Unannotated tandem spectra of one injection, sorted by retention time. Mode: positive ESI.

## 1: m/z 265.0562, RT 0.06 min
210.0042|95, 205.0239|228, 195.9771|27, 194.9939|34, 191.9931|28, 186.0185|34, 181.0129|87, 177.9670|201, 163.0025|999, 144.9919|525, 134.9609|25, 132.9695|69, 116.9973|69, 102.9702|30, 101.9863|22, 98.9867|81, 84.9597|144

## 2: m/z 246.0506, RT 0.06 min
205.0241|124, 186.0177|64, 181.0126|95, 177.9671|44, 163.0025|999, 144.9919|429, 135.0072|53, 132.9694|42, 116.9971|72, 102.9701|38, 101.9862|43, 98.9866|92, 84.9597|203, 61.0401|53

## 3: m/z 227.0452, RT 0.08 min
186.0183|88, 181.0137|96, 163.9641|23, 163.0025|999, 144.9919|451, 135.0075|86, 116.9969|130, 113.9634|28, 111.0915|91, 102.9702|82, 101.9865|91, 98.9866|157, 90.9765|82, 84.9597|325

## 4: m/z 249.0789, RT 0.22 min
207.0573|62, 190.0477|151, 189.0467|841, 180.0633|24, 179.0624|141, 170.0409|82, 166.0365|32, 165.0356|195, 162.0529|49, 161.0519|290, 148.0259|158, 147.0249|999, 143.0412|43, 137.0407|29, 130.0153|24, 129.0143|161, 119.0301|69

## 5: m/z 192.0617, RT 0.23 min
152.0364|23, 151.0352|131, 149.0222|24, 147.0311|27, 146.0297|163, 129.0201|158, 128.0191|999, 118.0348|26, 110.0086|148, 105.0032|32, 100.0243|103, 86.9926|33, 82.0139|36

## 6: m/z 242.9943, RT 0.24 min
221.0070|105, 220.9819|396, 219.9854|343, 218.9836|924, 206.9964|101, 202.9967|188, 201.9904|158, 200.9726|89, 197.9914|619, 195.9870|281, 190.0237|76, 180.0194|210, 179.9814|561, 178.9751|999, 172.0129|190, 171.0145|96, 168.0135|226, 160.9645|996, 160.0076|85, 159.0085|315, 150.9801|98, 147.0250|240, 140.0410|237, 132.9693|623, 128.0194|100, 116.9745|403, 100.0244|85, 61.0401|215

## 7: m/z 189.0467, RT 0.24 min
179.0621|25, 170.0410|69, 167.0333|22, 166.0364|31, 165.0357|184, 161.0519|57, 149.0222|149, 148.0260|178, 147.0250|999, 137.0407|51, 131.0117|26, 130.0157|25, 129.0144|193, 119.0301|142, 101.0196|54

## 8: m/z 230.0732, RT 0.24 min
207.0574|35, 190.0477|92, 189.0467|463, 179.0624|113, 170.0410|58, 166.0366|29, 165.0356|166, 162.0528|44, 161.0519|275, 148.0259|155, 147.0250|999, 143.0413|50, 137.0406|28, 130.0154|29, 129.0143|189, 119.0301|88, 101.0195|34

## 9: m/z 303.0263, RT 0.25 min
285.0257|24, 284.0203|117, 262.0059|305, 261.0048|874, 243.9949|22, 243.1693|36, 242.9946|112, 241.9985|27, 234.9631|33, 234.8940|41, 234.0105|110, 233.0106|407, 220.9685|100, 219.9842|145, 218.9838|620, 203.0155|38, 200.9727|77, 190.9884|38, 185.9595|122, 114.8930|95, 112.8958|219, 106.9510|24, 98.9189|608, 96.9216|143, 83.0218|21, 80.9480|999

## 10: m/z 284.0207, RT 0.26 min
262.0056|42, 261.0056|174, 244.0798|97, 233.0103|113, 219.9860|54, 218.9842|206, 214.8401|28, 203.0147|31, 172.0399|37, 169.9855|40, 167.0877|56, 166.0839|999, 156.0429|34, 140.0682|587, 116.8917|30, 114.8929|234, 112.8956|657, 106.9508|130, 98.9188|247, 96.9217|396, 90.9768|53, 80.9479|323, 75.0535|27

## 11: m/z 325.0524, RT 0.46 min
325.0537|208, 199.0210|64, 194.1036|516, 150.0244|49, 149.0210|999, 130.0497|30, 61.0400|27

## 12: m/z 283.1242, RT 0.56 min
283.1254|498, 263.1100|26, 253.1225|28, 243.1024|118, 242.2847|52, 242.0996|999, 195.1099|142, 163.0421|26, 150.0775|27, 137.0460|29, 130.0502|41, 124.0870|35, 123.0791|61, 122.0707|33, 112.0370|39, 110.0712|37, 106.8846|23, 89.1137|26

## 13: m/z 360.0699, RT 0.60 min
360.0705|48, 306.1440|25, 301.1284|26, 300.1251|50, 259.0186|26, 239.0490|122, 195.0256|32, 189.0867|370, 166.0324|178, 143.1178|27, 122.0269|105, 121.0477|55, 120.0443|999, 86.0964|35, 86.0600|172, 72.0812|24, 61.0401|145

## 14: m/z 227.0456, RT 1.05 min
186.0187|153, 181.1333|29, 181.0132|100, 164.0059|21, 163.9402|32, 163.0025|999, 144.9920|400, 143.9963|20, 135.0077|87, 119.9973|48, 116.9969|87, 102.9700|28, 101.9861|66, 98.9866|154, 84.9598|344

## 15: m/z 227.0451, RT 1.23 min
209.1282|53, 199.0142|22, 186.0182|181, 181.0132|95, 164.0065|25, 163.0024|999, 144.9918|388, 135.0078|72, 116.9969|122, 102.9702|85, 101.9861|69, 98.9866|138, 84.9597|390, 61.0400|22

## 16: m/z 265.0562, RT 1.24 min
210.0044|255, 206.0447|223, 205.0242|290, 195.9765|81, 186.0179|120, 181.0129|68, 177.9668|406, 163.0024|999, 149.9707|65, 144.9921|435, 122.0711|90, 121.0717|47, 98.9867|59, 82.0761|52, 61.0400|236

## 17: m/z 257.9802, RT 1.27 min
217.1900|506, 199.1804|380, 154.1594|446, 130.0862|363, 112.0503|999, 84.0808|982, 61.0399|343

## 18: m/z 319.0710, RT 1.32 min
296.0544|144, 278.0442|464, 277.0506|94, 259.0388|256, 255.0365|86, 254.0333|999, 237.0267|63, 236.0224|634, 233.0595|69, 231.2073|61, 210.0430|598, 192.0325|140, 180.8988|69, 105.0336|142, 103.8670|56, 61.0401|247, 59.9184|51, 56.9832|48

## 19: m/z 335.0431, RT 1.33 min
294.0143|56, 266.0575|49, 251.0097|81, 250.0275|727, 249.0320|70, 249.0083|57, 233.0008|97, 226.0159|201, 225.0322|795, 209.0078|95, 208.0053|999, 118.0649|63, 109.9079|42, 105.0333|57, 61.0401|257

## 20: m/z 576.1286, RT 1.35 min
438.0959|106, 416.0860|61, 415.0809|340, 398.0733|178, 397.0706|884, 353.0805|82, 345.1119|50, 328.1038|54, 327.1007|378, 277.0494|56, 259.0388|121, 255.0366|111, 254.0332|997, 237.0256|74, 236.0228|846, 233.0596|84, 228.0544|149, 218.0131|67, 211.0470|67, 210.0435|999, 193.0363|46, 192.0331|462, 180.0651|48, 105.0334|148

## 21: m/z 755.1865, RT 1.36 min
664.3596|21, 438.0977|119, 416.0841|61, 415.0804|299, 398.0732|188, 397.0703|999, 353.0812|53, 345.1109|22, 327.1010|204, 277.0499|22, 272.0431|26, 259.0387|50, 255.0368|24, 254.0332|620, 237.0261|24, 236.0230|472, 233.0596|23, 228.0542|77, 218.0117|23, 211.0470|22, 210.0435|381, 192.0329|211

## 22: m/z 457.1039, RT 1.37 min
415.0828|119, 398.0720|217, 397.0696|810, 327.1024|226, 254.0336|999, 236.0224|693, 228.0536|104, 210.0435|908, 193.9500|52, 192.0328|546, 137.0097|53, 105.1354|49, 105.0333|81, 91.9255|89, 88.8925|51, 59.9312|47, 59.0354|46

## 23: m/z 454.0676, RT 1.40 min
413.0418|61, 344.0776|27, 343.0738|188, 326.0649|200, 325.0630|999, 268.0414|99, 251.9938|23, 226.0163|34, 209.9838|49, 208.0054|231, 130.0652|21, 119.0683|57, 118.0650|614, 105.0334|181

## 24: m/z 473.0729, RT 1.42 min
428.8065|44, 413.0414|81, 375.3667|42, 343.0760|79, 328.0525|49, 326.0656|178, 325.0626|999, 250.0264|222, 225.0316|142, 213.9285|38, 208.0058|305, 177.1660|41, 118.0647|463, 113.8952|39, 105.0336|75, 58.9985|32

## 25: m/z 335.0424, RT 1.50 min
271.7593|46, 251.0104|74, 250.0270|745, 249.0317|64, 238.7679|51, 233.0001|79, 226.0156|327, 225.0321|932, 209.0066|76, 208.0053|999, 200.9846|58, 150.9830|64, 123.9539|47, 105.0853|48, 105.0335|53, 61.0400|180, 57.0310|41, 51.0403|44

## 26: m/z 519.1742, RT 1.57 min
360.1047|180, 359.1010|999, 240.0548|90, 236.0520|22, 235.0484|274, 218.0415|51, 217.0383|665, 217.0173|23, 199.0270|134

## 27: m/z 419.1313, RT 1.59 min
360.1039|151, 359.1005|742, 300.7093|30, 257.9812|54, 240.0546|51, 235.0484|423, 233.0271|35, 218.0410|34, 217.0381|999, 199.0276|168, 194.0187|42, 90.9931|25, 61.0400|112

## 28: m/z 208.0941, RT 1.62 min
208.0938|210, 201.1712|24, 192.1126|42, 191.8609|22, 180.8207|27, 168.0649|103, 167.1280|27, 167.0123|100, 166.0845|26, 162.0073|29, 150.0660|43, 143.9966|404, 125.9861|295, 120.9808|33, 111.0915|186, 102.9701|110, 84.9598|999, 84.0805|35, 61.0400|213

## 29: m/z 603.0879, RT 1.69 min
573.0938|46, 361.0735|60, 360.0683|331, 325.6924|52, 216.0631|685, 201.0195|46, 185.0401|189, 184.0369|999, 163.0578|52, 162.0552|85, 137.9231|47, 118.1398|43, 103.0289|49, 57.0247|40

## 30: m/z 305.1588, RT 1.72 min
305.1590|621, 287.1497|47, 263.1505|43, 253.1428|40, 251.1278|33, 244.0271|228, 238.0657|31, 235.1324|44, 218.1288|48, 217.1448|125, 210.9932|25, 203.0816|43, 201.1217|44, 200.1179|479, 191.1063|38, 184.0368|241, 165.0739|133, 164.0706|999, 157.0764|29, 137.0950|28, 134.0714|25, 130.0496|34, 125.0595|28, 116.0706|27, 95.0491|23, 86.0963|34, 81.0697|24, 61.0400|110

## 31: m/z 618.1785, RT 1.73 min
567.5920|22, 426.1047|255, 425.1015|999, 360.0695|33, 356.1355|24, 355.1331|117, 338.8206|20, 337.1220|91, 307.0584|82, 281.0989|184, 273.0529|36, 269.0528|29, 268.0482|447, 250.0381|518, 247.0760|20, 232.0267|59, 224.0590|115, 206.0487|478, 184.0367|153, 162.0548|27

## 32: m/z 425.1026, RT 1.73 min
425.1019|917, 355.1340|231, 337.4012|61, 291.0649|82, 284.2562|59, 279.7366|53, 273.0533|84, 268.0489|726, 251.0412|102, 250.0381|735, 232.0316|118, 224.0590|317, 206.0484|999, 164.0716|58, 162.0546|99, 56.9653|47

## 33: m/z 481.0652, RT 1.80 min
353.0944|249, 300.0013|67, 287.9903|999, 238.0437|63, 208.0347|100, 88.8970|53, 61.0401|81

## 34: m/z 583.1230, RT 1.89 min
362.0822|44, 341.1064|38, 340.1026|567, 285.0438|20, 227.0826|30, 225.9471|20, 186.0516|159, 165.0735|36, 164.0705|999, 159.0289|22, 131.0339|32, 113.0236|22

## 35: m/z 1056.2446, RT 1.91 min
933.5612|77, 666.3777|68, 559.1174|66, 541.1118|297, 483.0246|65, 403.4957|61, 396.0658|64, 378.0490|223, 359.0520|126, 336.0387|574, 331.0598|68, 318.0270|123, 308.0435|999, 290.0333|312, 280.0485|120, 266.0350|79, 238.0381|333, 220.0283|75, 186.0510|89, 116.8403|51

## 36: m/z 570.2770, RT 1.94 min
420.6833|50, 345.1869|46, 344.1823|475, 301.2100|183, 293.1382|73, 293.1100|470, 279.0896|80, 249.1206|590, 243.1043|41, 213.0872|430, 209.0916|208, 199.1076|75, 185.0920|97, 181.0966|256, 164.0708|54, 163.9905|41, 128.0161|39, 70.0654|999

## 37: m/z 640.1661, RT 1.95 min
362.0862|125, 302.2130|25, 301.2115|234, 301.0714|55, 227.0793|28, 199.0210|53, 187.0552|99, 186.0524|999

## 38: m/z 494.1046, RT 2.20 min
480.0313|25, 454.0833|97, 453.0779|424, 318.0736|29, 278.0503|167, 277.0464|999, 200.0812|24, 160.0877|27, 120.0577|25, 61.0401|23

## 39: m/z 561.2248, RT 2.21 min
553.3837|27, 540.2612|30, 428.1598|41, 388.1354|221, 387.1322|999, 272.0828|32, 254.0694|125, 249.0637|253, 245.0969|29, 232.0576|36, 231.0539|724, 213.0431|140, 131.0790|25, 114.0983|24

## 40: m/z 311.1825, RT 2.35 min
311.1822|999, 293.1372|24, 292.1862|28, 151.9835|99, 149.0597|47, 148.1500|21, 96.1077|23, 69.0704|28, 61.0401|45

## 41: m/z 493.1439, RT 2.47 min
258.0843|87, 257.0810|999, 163.0388|133, 123.0439|107

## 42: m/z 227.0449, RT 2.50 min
208.1338|22, 204.0295|56, 190.0868|30, 187.0221|29, 186.9565|90, 186.0184|586, 181.9507|76, 181.0127|124, 163.9403|96, 163.0025|999, 158.0232|53, 148.0751|36, 144.9918|472, 143.9964|29, 140.0136|27, 135.0073|120, 128.9505|59, 125.9864|82, 119.9970|24, 116.9972|167, 113.9634|20, 102.9703|86, 101.9861|68, 98.9864|203, 84.9598|524, 61.0401|79

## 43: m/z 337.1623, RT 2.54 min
337.1620|999, 297.1134|61, 295.1878|65, 295.1515|77, 161.1277|99, 144.1028|64, 111.0554|41, 83.0606|65, 72.0810|70, 68.9439|39, 61.0400|113

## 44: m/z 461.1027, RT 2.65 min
383.2346|43, 299.0290|194, 285.0757|324, 266.0454|182, 242.0445|73, 232.9970|38, 226.0222|50, 225.0191|913, 186.9901|39, 146.0659|45, 145.0623|999, 73.0696|30

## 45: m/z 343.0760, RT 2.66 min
303.0633|999, 302.0532|81, 297.1436|397, 284.0573|320, 261.0419|912, 260.0567|211, 255.1340|257, 243.0316|73, 242.0465|44, 241.0344|44, 237.1768|61, 237.1241|162, 218.9047|33, 195.1124|47, 193.1057|63, 192.1017|553, 186.0193|151, 150.0918|38, 120.0445|49, 84.0809|51, 83.0601|35, 61.0401|60

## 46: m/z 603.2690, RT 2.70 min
456.1917|34, 416.1673|204, 415.1636|999, 309.1128|31, 286.0952|74, 269.0880|27, 268.0852|221, 264.0840|32, 263.0797|323, 246.0730|60, 245.0693|614, 227.0582|113

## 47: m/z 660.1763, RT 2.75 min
649.1791|46, 483.0749|40, 471.7523|45, 442.1196|241, 441.1149|999, 305.1910|38, 299.0554|70, 277.0052|68, 265.0829|154, 235.2572|35, 213.0432|38, 199.0208|376, 197.2263|38, 189.0073|42, 181.0112|45, 133.0639|51, 123.0445|61, 116.1191|35, 92.9424|32

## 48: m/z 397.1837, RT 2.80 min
397.1829|999, 378.2496|91, 277.0480|480, 247.0011|96, 222.9572|58, 144.8225|62, 61.0402|63, 51.0434|45

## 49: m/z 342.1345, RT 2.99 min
342.1346|304, 324.1198|87, 231.0892|86, 198.7646|55, 187.0235|78, 186.0192|999, 139.1113|284, 122.0270|97, 83.0603|67, 82.9158|58, 61.0401|241

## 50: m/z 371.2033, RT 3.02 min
371.2043|999, 331.1118|561, 330.0549|65, 313.1018|69, 311.0808|302, 211.0234|56, 204.0700|51, 156.0765|98, 150.1967|47, 84.9397|51, 61.0401|95

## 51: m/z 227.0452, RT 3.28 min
227.0451|40, 204.0289|58, 187.0204|21, 186.9566|123, 186.0185|865, 181.9513|60, 181.0130|117, 169.9770|24, 163.9651|21, 163.9398|88, 163.0026|999, 161.9694|25, 158.0237|51, 146.9611|23, 144.9919|562, 143.9964|26, 140.0132|51, 135.0076|88, 128.9506|65, 125.9864|103, 116.9971|132, 102.9703|107, 101.9862|76, 98.9866|176, 90.9769|26, 84.9597|528, 61.0401|73, 55.9349|24

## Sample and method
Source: Rattus norvegicus
Acquired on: Q Exactive
Preparation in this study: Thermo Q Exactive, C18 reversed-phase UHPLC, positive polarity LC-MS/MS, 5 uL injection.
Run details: material: urine; method: C18 RP-UHPLC, Q Exactive, positive mode
MassIVE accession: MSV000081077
